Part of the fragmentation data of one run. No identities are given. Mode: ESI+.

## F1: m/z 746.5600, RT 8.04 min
strong (>30%): 133.0866 184.0733
medium (5-30%): 89.0610 177.1114 185.0779 221.1387 547.3337 548.3344 603.5416 605.5516 746.5660
weak (<5%): 87.0432 125.0010 135.0904 604.5349 606.5593 743.6130 744.6024

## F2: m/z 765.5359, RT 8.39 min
strong (>30%): 184.0733 765.5363
medium (5-30%): 185.0760 186.0778 264.2619 274.0912
weak (<5%): 604.5945 605.6064

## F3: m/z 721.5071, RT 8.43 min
strong (>30%): 721.5037
medium (5-30%): 184.0723
weak (<5%): 718.6104

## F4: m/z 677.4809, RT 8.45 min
strong (>30%): 677.4799
medium (5-30%): 184.0734
weak (<5%): 579.5289

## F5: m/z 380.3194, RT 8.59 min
strong (>30%): 184.0736 236.2380
medium (5-30%): 124.9996 185.0747 237.2404
weak (<5%): 86.0955 264.2711 265.2780

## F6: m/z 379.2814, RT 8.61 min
strong (>30%): 184.0729 236.2379
medium (5-30%): 82.0656 124.9981 185.0757 237.2395 264.2688 379.2829
weak (<5%): 86.0976 107.0850

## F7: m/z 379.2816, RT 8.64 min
strong (>30%): 184.0726 236.2384
medium (5-30%): 86.0959 125.0012 184.0349 185.0767 237.2410 264.2683 340.3600

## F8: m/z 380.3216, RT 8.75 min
strong (>30%): 184.0737 236.2382
medium (5-30%): 125.0008 185.0755 237.2392 264.2662
weak (<5%): 184.0404 236.1905

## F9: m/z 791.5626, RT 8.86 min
strong (>30%): 605.5503 606.5546
medium (5-30%): 184.0739 339.2885 341.3032 352.2845 603.5333 607.5549
weak (<5%): 83.0873 185.0760 265.2520 267.2688 354.2998 604.5417

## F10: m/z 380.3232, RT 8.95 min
strong (>30%): 184.0736 236.2375
medium (5-30%): 124.9994 185.0773 237.2380 264.2652 340.3583
weak (<5%): 86.0955 121.1027

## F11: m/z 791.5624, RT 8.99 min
strong (>30%): 605.5500 606.5549
medium (5-30%): 184.0738 352.2829 603.5335 604.5369 607.5602
weak (<5%): 109.1027 185.0748 186.0762 247.2422 265.2530 267.2657 339.2889 341.3071 354.2959

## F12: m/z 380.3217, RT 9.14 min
strong (>30%): 184.0736 236.2365
medium (5-30%): 124.9988 185.0776 237.2408
weak (<5%): 82.0664 86.0951 95.0880 98.9846 264.2672 340.3570

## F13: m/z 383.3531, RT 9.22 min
strong (>30%): 184.0739 236.2370
medium (5-30%): 86.0982 124.9993 185.0766 237.2406

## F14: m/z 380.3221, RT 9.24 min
strong (>30%): 184.0734 236.2372
medium (5-30%): 124.9995 185.0762 237.2409
weak (<5%): 86.0960 264.2674 265.2675

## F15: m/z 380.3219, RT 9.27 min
strong (>30%): 184.0735 236.2381
medium (5-30%): 124.9992 185.0773 237.2405
weak (<5%): 264.2725 340.3556

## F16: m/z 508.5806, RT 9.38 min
strong (>30%): 508.5833
weak (<5%): 256.3009

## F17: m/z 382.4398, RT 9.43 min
strong (>30%): 184.0729 236.2385 382.4406
medium (5-30%): 124.9989 185.0773 237.2391
weak (<5%): 82.0662 86.0973 104.1126 158.1908 186.0765 264.2691 340.3594

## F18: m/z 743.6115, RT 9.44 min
strong (>30%): 184.0739 743.6149
medium (5-30%): 306.2783 601.5203 603.5281 604.5383 605.5504 606.5530
weak (<5%): 95.0862 124.9992 265.2500 267.2672 307.2811 308.2958 337.2711 339.2942 600.5061 602.5185

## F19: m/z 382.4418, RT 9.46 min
strong (>30%): 184.0738 236.2380 382.4423
medium (5-30%): 125.0009 237.2412
weak (<5%): 86.0951 98.9848 185.0750 340.3556

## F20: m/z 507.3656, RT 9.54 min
strong (>30%): 507.3658
medium (5-30%): 184.0713 195.0989

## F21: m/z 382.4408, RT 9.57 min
strong (>30%): 184.0740 236.2374 382.4417
medium (5-30%): 124.9985
weak (<5%): 86.0958 185.0786 237.2422 264.2686

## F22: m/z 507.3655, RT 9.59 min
strong (>30%): 507.3656
medium (5-30%): 195.0959 313.2733
weak (<5%): 251.1238

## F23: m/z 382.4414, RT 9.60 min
strong (>30%): 184.0736 236.2369 382.4400
medium (5-30%): 124.9999
weak (<5%): 86.0975 130.1619 185.0759 237.2415 340.3594

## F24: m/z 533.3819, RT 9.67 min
strong (>30%): 533.3815
medium (5-30%): 195.0999
weak (<5%): 251.1103 251.1361 282.2760 339.2892 340.2974

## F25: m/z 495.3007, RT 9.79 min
strong (>30%): 495.3002
weak (<5%): 362.1935

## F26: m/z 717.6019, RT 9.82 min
strong (>30%): 184.0727 717.6003
medium (5-30%): 411.3476 433.3264 439.3765 575.5015 576.5082 577.4888 577.5203
weak (<5%): 576.4645

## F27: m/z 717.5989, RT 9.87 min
strong (>30%): 184.0729 717.5986
medium (5-30%): 411.3478 433.3302 439.3784 575.4960 577.5187 579.5389
weak (<5%): 95.0856 461.3613 576.5201

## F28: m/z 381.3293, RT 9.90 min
strong (>30%): 184.0742 236.2388
medium (5-30%): 86.0958 125.0008 237.2397
weak (<5%): 185.0750 264.2697

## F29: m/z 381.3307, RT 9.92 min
strong (>30%): 184.0731 236.2373
medium (5-30%): 125.0014 185.0760 237.2407
weak (<5%): 86.0970 238.2511 264.2656

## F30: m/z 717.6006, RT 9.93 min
strong (>30%): 184.0745 262.2535 717.5981
medium (5-30%): 411.3481 433.3307 439.3791 461.3597 575.5047 576.5074 577.5216 579.5359 580.5438 601.5210
weak (<5%): 121.1018 263.2384 440.3775 516.4804 534.4796

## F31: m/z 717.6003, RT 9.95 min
strong (>30%): 184.0713 717.5991
medium (5-30%): 262.2534 263.2547 411.3435 433.3238 439.3780 461.3623 575.4965 577.5128 579.5440 601.5196
weak (<5%): 177.0943 440.3842

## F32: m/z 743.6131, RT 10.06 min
strong (>30%): 184.0731 743.6163
medium (5-30%): 306.2816 439.3796 601.5267 603.5320 605.5533 606.5514
weak (<5%): 83.0872 95.0857 124.9979 307.2860 465.3912 599.5048 602.5285 604.5370 607.5552 741.4796

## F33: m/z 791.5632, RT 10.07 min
strong (>30%): 184.0736 605.5499
medium (5-30%): 185.0764 606.5541 788.6140
weak (<5%): 186.0772 265.2559 341.3038 352.2845 603.5311 604.5421 607.5547 651.5328 789.6279

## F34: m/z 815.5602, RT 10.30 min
strong (>30%): 184.0727 815.5602
medium (5-30%): 123.0567 207.9985 563.3760 631.5660 632.5742
weak (<5%): 146.9807 185.0754 186.1256 337.1036 389.2529 447.2938 505.3354 506.3401 629.5530 633.5693 737.5089

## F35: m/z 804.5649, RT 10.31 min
strong (>30%): 184.0730
medium (5-30%): 108.0849 117.0904 124.9992 157.1048 175.1347 185.0752 186.1233 389.2469 447.2888 505.3470 506.3470 605.5546 621.4108 633.5101 679.4683 737.4999 801.6202

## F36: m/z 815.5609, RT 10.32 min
strong (>30%): 184.0730 815.5589
medium (5-30%): 123.0552 207.9960 631.5667 632.5689
weak (<5%): 117.0896 185.0772 337.2774 389.2490 447.2981 505.3339 563.3818 621.4345 629.5480 679.4539 737.5087 812.5460

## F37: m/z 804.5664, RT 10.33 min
strong (>30%): 184.0730
medium (5-30%): 115.0762 117.0901 146.9831 157.1161 175.1331 185.0777 233.1717 447.2927 505.3340 506.3406 563.3758 605.5447 621.4139 633.4998 634.5131 743.6085 748.5743

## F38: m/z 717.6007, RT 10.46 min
strong (>30%): 717.5991
medium (5-30%): 184.0748 411.3523 433.3271 439.3770 461.3595 579.5359
weak (<5%): 439.3406 578.5231 601.5110

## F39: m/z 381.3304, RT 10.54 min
strong (>30%): 184.0731
medium (5-30%): 124.9978 185.0778 222.2499 236.2356

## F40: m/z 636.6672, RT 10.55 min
strong (>30%): 268.3003 368.3896 618.6603
medium (5-30%): 269.3029 286.3124 369.3952 619.6601 620.6636 636.6613
weak (<5%): 270.3121 633.4316 633.4716 633.5070

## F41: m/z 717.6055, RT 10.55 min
strong (>30%): 717.6003
medium (5-30%): 411.3441 433.3273 439.3869 440.3811 579.5417 580.5370
weak (<5%): 461.3675 601.5155

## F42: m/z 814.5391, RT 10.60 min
strong (>30%): 184.0739 814.5361
medium (5-30%): 123.0566 146.9831 207.9986 605.5547 606.5492 627.5311 628.5404 631.5734 632.5719 743.6191 752.5274 791.5305 811.6047 812.6082
weak (<5%): 753.5421 810.5955

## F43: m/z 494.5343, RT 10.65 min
strong (>30%): 494.5311
weak (<5%): 242.2484 256.2651 492.5385

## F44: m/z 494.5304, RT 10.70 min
strong (>30%): 494.5312
medium (5-30%): 187.0354 453.3340 454.3377
weak (<5%): 242.2466 270.2765 336.7948 492.5424

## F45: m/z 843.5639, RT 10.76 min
strong (>30%): 843.5555
medium (5-30%): 123.0562 533.3201 707.4523
weak (<5%): 87.0449 157.1236 200.1237 229.1420 475.2895 841.5632

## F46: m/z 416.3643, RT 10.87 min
strong (>30%): 151.0756
medium (5-30%): 123.0799 150.0676 152.0816 177.0905 191.1076 416.3664
weak (<5%): 122.0722 137.0608 192.1105

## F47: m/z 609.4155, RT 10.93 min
strong (>30%): 609.4135
medium (5-30%): 236.2412 313.2771 337.2822
weak (<5%): 175.1359 280.2634 447.3025 467.3169 563.5468

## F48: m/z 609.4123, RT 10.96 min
strong (>30%): 609.4112
medium (5-30%): 137.1366 236.2363 337.2762 438.2879 575.5011
weak (<5%): 313.2756 607.5321

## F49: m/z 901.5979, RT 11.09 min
strong (>30%): 901.5980
medium (5-30%): 533.3303
weak (<5%): 99.0800 200.1194 279.2302 475.2853 591.3646 603.5391 617.5035 649.4006 707.4528 765.5037 881.5742 899.1182 899.6260

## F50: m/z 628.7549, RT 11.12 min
strong (>30%): 628.7574
medium (5-30%): 438.2849
weak (<5%): 447.3106

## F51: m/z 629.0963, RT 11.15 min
strong (>30%): 629.0933
weak (<5%): 186.1244 505.3317

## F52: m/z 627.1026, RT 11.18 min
strong (>30%): 624.0330
medium (5-30%): 117.0908 351.2215 389.2502 409.2646 447.2909 505.3361 621.4192 623.0266 625.0406 625.3894

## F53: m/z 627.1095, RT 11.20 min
strong (>30%): 447.2908 624.0287
medium (5-30%): 117.0918 371.2448 380.7500 438.2865 477.9982 525.3518 621.4173 623.0342 624.3805 624.6685 625.3969

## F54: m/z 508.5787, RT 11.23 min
strong (>30%): 508.5829
weak (<5%): 254.2480 282.2779 492.5530

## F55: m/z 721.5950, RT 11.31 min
strong (>30%): 721.5940
medium (5-30%): 718.6057 719.6097
weak (<5%): 411.3521

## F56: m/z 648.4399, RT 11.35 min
strong (>30%): 648.4409
medium (5-30%): 438.2844
weak (<5%): 496.3285

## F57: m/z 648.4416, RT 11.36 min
strong (>30%): 648.4397
medium (5-30%): 621.4163
weak (<5%): 233.1763 380.2464 409.2646 525.3519

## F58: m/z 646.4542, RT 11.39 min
strong (>30%): 337.1050 389.2424 409.2627 429.2766 447.2950 505.3358 563.3784 621.4164

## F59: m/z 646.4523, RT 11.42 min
strong (>30%): 117.0930 175.1347 389.2498 438.2889 438.7908 447.2928 467.3105 505.3289 563.3759 621.4097

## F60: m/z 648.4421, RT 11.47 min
strong (>30%): 648.4382
medium (5-30%): 645.5408
weak (<5%): 115.9667 302.2133 371.2419 389.2563 408.2557 423.2621 447.2934 467.3084 505.3211 563.3802 603.4045 632.7600

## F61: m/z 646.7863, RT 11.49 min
strong (>30%): 117.0918 438.7909 447.3040 496.3282 505.3428 563.3726 621.4188

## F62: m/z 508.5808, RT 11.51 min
strong (>30%): 508.5803
weak (<5%): 270.3169 492.5598

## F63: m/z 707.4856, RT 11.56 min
strong (>30%): 639.4968 640.4992
medium (5-30%): 325.2103 641.5039
weak (<5%): 705.4691

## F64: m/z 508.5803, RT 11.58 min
strong (>30%): 508.5828
weak (<5%): 254.2814 492.5485

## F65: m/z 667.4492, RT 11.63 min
strong (>30%): 667.4516
weak (<5%): 117.0923 447.3007 564.3739

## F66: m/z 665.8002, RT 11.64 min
strong (>30%): 409.2777 438.7827 447.2975 505.3264 621.4100 651.4424

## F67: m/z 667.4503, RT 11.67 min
strong (>30%): 667.4514
weak (<5%): 438.2896 467.3042 475.2875 505.3514 621.4241

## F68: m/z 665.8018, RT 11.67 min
strong (>30%): 175.1345 359.2099 409.7597 438.2935 447.2916 452.2868 475.2916 505.3399 525.3578 563.3799 621.4210 651.4371 663.4608

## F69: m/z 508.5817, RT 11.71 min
strong (>30%): 508.5809
weak (<5%): 284.2898

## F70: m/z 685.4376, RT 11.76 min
strong (>30%): 685.4359
weak (<5%): 609.4044

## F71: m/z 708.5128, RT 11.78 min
strong (>30%): 495.2657 551.3286 552.3323 607.3911 608.3948 663.4535 664.4561
medium (5-30%): 439.2064 496.2704 553.3328 609.3977 665.4612 708.5117
weak (<5%): 440.2021 497.2703

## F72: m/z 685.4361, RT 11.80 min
strong (>30%): 685.4357
weak (<5%): 609.3946

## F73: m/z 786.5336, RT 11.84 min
strong (>30%): 184.0744
medium (5-30%): 124.0871 146.9807 579.5342 580.5390 600.5649 601.5164 602.5270 607.3906 724.5670 725.5087 726.5175 783.6313 784.5906
weak (<5%): 125.0768 185.0770 783.5815

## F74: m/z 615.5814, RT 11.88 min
strong (>30%): 615.5801

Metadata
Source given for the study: food metagenome
MS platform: maXis
Preparation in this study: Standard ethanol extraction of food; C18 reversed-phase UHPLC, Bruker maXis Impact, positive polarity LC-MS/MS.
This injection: extract: ethanol; material: food; method: C18 RP-UHPLC, positive polarity, maXis Impact; food item: buttery spread original earth balance
Study: GFOP - Food - Plate9 complex
Repository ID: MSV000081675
